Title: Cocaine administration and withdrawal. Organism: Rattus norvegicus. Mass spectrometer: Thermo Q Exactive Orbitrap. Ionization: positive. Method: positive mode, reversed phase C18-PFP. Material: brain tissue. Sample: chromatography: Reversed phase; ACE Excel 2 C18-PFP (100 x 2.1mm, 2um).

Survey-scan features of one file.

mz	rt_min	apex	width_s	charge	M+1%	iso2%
683.5	3.37	4.1e4	3	-	-	-
795.0	3.38	4.6e4	4	-	-	-
867.3	3.38	4.3e4	3	-	-	-
838.5	3.38	3.2e4	1	1	58	-
859.4	3.38	2.6e4	2	-	-	-
954.1	3.38	2.5e4	3	1	50	-
175.0	3.39	3.7e4	20	-	-	-
863.0	3.39	3.3e4	3	-	-	-
626.5	3.39	2.7e4	3	-	-	-
645.1	3.39	2.6e4	3	-	-	-
679.6	3.40	3.2e4	2	-	-	-
315.5	3.40	3.0e4	2	-	-	-
733.7	3.40	2.9e4	5	-	-	-
546.8	3.41	7.3e4	1	-	-	-
940.1	3.41	3.6e4	3	1	45	-
292.2	3.41	3.1e4	2	-	-	-
751.6	3.41	3.0e4	2	-	-	-
368.1	3.41	2.9e4	2	-	-	-
461.9	3.41	2.5e4	3	-	-	-
939.5	3.42	8.5e4	3	-	-	-
184.1	3.42	7.8e4	3	-	-	-
244.1	3.42	5.7e4	3	-	-	-
938.7	3.42	3.8e4	3	-	-	-
144.3	3.42	3.2e4	6	-	-	-
478.5	3.42	2.7e4	3	-	-	-
997.1	3.42	2.6e4	3	-	-	-
355.2	3.43	3.9e4	3	-	-	-
377.2	3.43	5.3e4	5	-	-	-
817.8	3.43	4.1e4	4	-	-	-
701.8	3.43	2.7e4	4	-	-	-
263.9	3.44	1.1e5	2	1	25	-
372.3	3.44	5.6e4	3	-	-	-
861.4	3.44	3.4e4	3	-	-	-
825.5	3.44	2.7e4	4	-	-	-
376.3	3.44	2.7e4	5	-	-	-
469.1	3.45	1.0e5	3	-	-	-
119.1	3.45	5.7e4	41	-	-	-
676.3	3.45	4.2e4	2	-	-	-
901.2	3.45	2.5e4	3	-	-	-
258.1	3.45	3.7e4	5	-	-	-
207.0	3.45	2.8e4	11	-	-	-
638.4	3.45	2.8e4	2	-	-	-
870.3	3.46	6.2e4	2	1	31	-
208.2	3.46	5.7e4	3	-	-	-
209.1	3.46	3.4e4	5	-	-	-
194.7	3.47	7.0e4	4	-	-	-
804.7	3.47	2.5e4	3	-	-	-
318.3	3.47	3.6e4	2	-	-	-
130.2	3.48	9.6e4	2	-	-	-
352.2	3.48	7.7e4	2	1	27	-
725.1	3.48	5.2e4	4	-	-	-
959.8	3.48	3.8e4	2	-	-	-
291.1	3.48	3.3e4	4	-	-	-
298.0	3.48	3.1e4	6	-	-	-
764.7	3.48	2.7e4	3	-	-	-
166.2	3.49	1.0e5	3	-	-	-
580.1	3.49	6.0e4	3	-	-	-
965.9	3.49	2.5e4	3	-	-	-
697.0	3.49	2.5e4	6	-	-	-
281.2	3.49	2.5e4	9	-	-	-
449.7	3.49	1.0e5	3	1	48	-
606.8	3.49	8.3e4	3	-	-	-
603.9	3.49	8.1e4	3	-	-	-
447.0	3.49	7.1e4	5	-	-	-
436.8	3.49	6.4e4	3	1	39	-
424.2	3.49	6.4e4	3	-	-	-
240.0	3.49	6.0e4	3	-	-	-
425.2	3.49	5.7e4	3	-	-	-
657.6	3.49	5.6e4	2	1	64	-
607.8	3.49	5.4e4	3	1	47	-
313.1	3.49	4.4e4	3	-	-	-
310.3	3.49	3.7e4	4	-	-	-
611.9	3.49	3.6e4	3	-	-	-
331.2	3.49	3.5e4	3	-	-	-
417.2	3.49	3.3e4	4	-	-	-
428.2	3.49	3.1e4	3	-	-	-
836.0	3.49	3.1e4	3	-	-	-
665.1	3.49	3.0e4	3	-	-	-
833.6	3.49	3.0e4	3	-	-	-
613.1	3.49	2.8e4	5	-	-	-
610.0	3.49	2.6e4	3	-	-	-
136.2	3.50	1.1e5	3	-	-	-
602.9	3.50	9.7e4	3	-	-	-
604.8	3.50	9.1e4	3	-	-	-
103.2	3.50	8.6e4	113	-	-	-
312.0	3.50	8.4e4	3	-	-	-
270.0	3.50	8.1e4	3	-	-	-
447.9	3.50	8.0e4	3	-	-	-
605.8	3.50	7.8e4	3	-	-	-
382.2	3.50	6.8e4	3	-	-	-
415.2	3.50	6.2e4	4	-	-	-
241.0	3.50	6.1e4	3	-	-	-
468.6	3.50	5.8e4	3	-	-	-
427.2	3.50	5.5e4	3	-	-	-
271.1	3.50	4.9e4	3	-	-	-
296.2	3.50	4.6e4	3	-	-	-
332.1	3.50	4.3e4	3	-	-	-
786.9	3.50	4.2e4	3	-	-	-
219.1	3.50	3.9e4	7	-	-	-
563.2	3.50	3.7e4	4	-	-	-
430.6	3.50	3.7e4	3	-	-	-
581.1	3.50	3.6e4	2	1	43	-
615.8	3.50	3.6e4	3	1	42	-
884.0	3.50	3.6e4	4	1	87	-
451.1	3.50	3.6e4	3	-	-	-
137.2	3.50	3.5e4	15	-	-	-
708.4	3.50	3.5e4	3	-	-	-
759.7	3.50	3.5e4	3	-	-	-
421.9	3.50	3.4e4	3	-	-	-
316.1	3.50	3.3e4	5	-	-	-
818.5	3.50	3.2e4	3	1	70	-
775.4	3.50	3.1e4	4	-	-	-
704.5	3.50	2.9e4	3	-	-	-
683.4	3.50	2.8e4	3	-	-	-
922.1	3.50	2.8e4	5	-	-	-
684.5	3.50	2.7e4	1	-	-	-
242.1	3.50	2.5e4	3	-	-	-
255.1	3.51	9.9e4	3	-	-	-
133.2	3.51	7.8e4	4	-	-	-
423.2	3.51	7.5e4	4	-	-	-
376.1	3.51	7.5e4	2	-	-	-
315.0	3.51	6.9e4	4	-	-	-
314.2	3.51	6.5e4	3	-	-	-
579.1	3.51	6.3e4	3	-	-	-
426.2	3.51	4.9e4	3	-	-	-
592.9	3.51	4.8e4	3	-	-	-
269.0	3.51	4.3e4	2	-	-	-
838.3	3.51	4.0e4	2	-	-	-
89.2	3.51	3.9e4	60	-	-	-
282.3	3.51	3.9e4	5	-	-	-
601.0	3.51	3.5e4	2	-	-	-
610.9	3.51	3.5e4	3	-	-	-
347.1	3.51	3.4e4	3	-	-	-
329.7	3.51	3.4e4	5	-	-	-
434.8	3.51	3.2e4	3	-	-	-
578.3	3.51	3.2e4	2	-	-	-
686.9	3.51	3.1e4	2	1	61	-
297.2	3.51	2.9e4	4	-	-	-
444.1	3.51	2.8e4	4	-	-	-
564.2	3.51	2.7e4	4	-	-	-
986.0	3.51	2.6e4	2	-	-	-
583.1	3.51	2.6e4	3	-	-	-
431.0	3.51	2.5e4	6	-	-	-
202.2	3.52	1.1e5	3	-	-	-
215.1	3.52	5.9e4	3	-	-	-
849.8	3.52	4.2e4	2	-	-	-
311.0	3.52	4.1e4	4	-	-	-
319.3	3.52	3.7e4	2	-	-	-
99.2	3.52	3.4e4	12	-	-	-
283.2	3.52	3.3e4	5	-	-	-
435.8	3.52	3.2e4	2	-	-	-
289.1	3.52	4.5e4	4	-	-	-
444.9	3.52	3.7e4	5	-	-	-
320.3	3.52	3.3e4	3	-	-	-
260.1	3.53	7.5e4	2	-	-	-
670.1	3.53	6.8e4	4	-	-	-
350.2	3.53	4.6e4	2	-	-	-
682.2	3.53	3.4e4	3	-	-	-
882.1	3.53	2.6e4	8	-	-	-
710.6	3.54	7.5e4	3	-	-	-
214.0	3.54	5.6e4	3	-	-	-
117.2	3.54	3.8e4	5	-	-	-
718.8	3.54	3.8e4	3	-	-	-
140.2	3.54	2.8e4	3	-	-	-
625.6	3.54	2.8e4	3	-	-	-
889.9	3.54	2.6e4	4	-	-	-
348.5	3.54	4.9e4	2	-	-	-
719.6	3.54	3.9e4	2	1	36	-
810.1	3.54	3.5e4	4	1	67	-
696.4	3.55	8.5e4	2	1	30	17
218.0	3.55	8.3e4	4	-	-	-
348.9	3.55	8.0e4	2	-	-	-
835.2	3.55	7.4e4	2	-	-	-
340.3	3.55	4.0e4	2	-	-	-
776.6	3.55	2.7e4	7	-	-	-
195.0	3.56	7.0e4	14	-	-	-
888.3	3.56	5.7e4	2	-	-	-
889.0	3.56	3.5e4	4	-	-	-
970.1	3.56	3.1e4	5	1	69	-
329.3	3.56	4.7e4	7	-	-	-
399.3	3.56	3.6e4	3	-	-	-
416.3	3.56	3.4e4	3	1	29	-
618.4	3.56	2.6e4	4	-	-	-
390.3	3.57	6.6e4	2	-	-	-
610.4	3.57	5.8e4	2	1	33	-
876.9	3.57	4.4e4	4	-	-	-
391.2	3.57	3.9e4	3	-	-	-
261.2	3.58	3.0e4	7	-	-	-
995.4	3.59	1.2e5	3	-	-	-
208.1	3.59	3.5e4	3	-	-	-
393.0	3.59	2.7e4	4	-	-	-
824.5	3.59	2.7e4	3	-	-	-
378.1	3.59	3.3e4	2	-	-	-
484.3	3.59	2.7e4	3	1	43	-
347.3	3.60	4.0e4	2	-	-	-
346.3	3.60	3.0e4	3	-	-	-
371.4	3.60	2.8e4	4	-	-	-
306.2	3.61	9.0e4	2	1	21	16
343.2	3.61	7.6e4	2	-	-	-
372.2	3.61	4.5e4	2	-	-	-
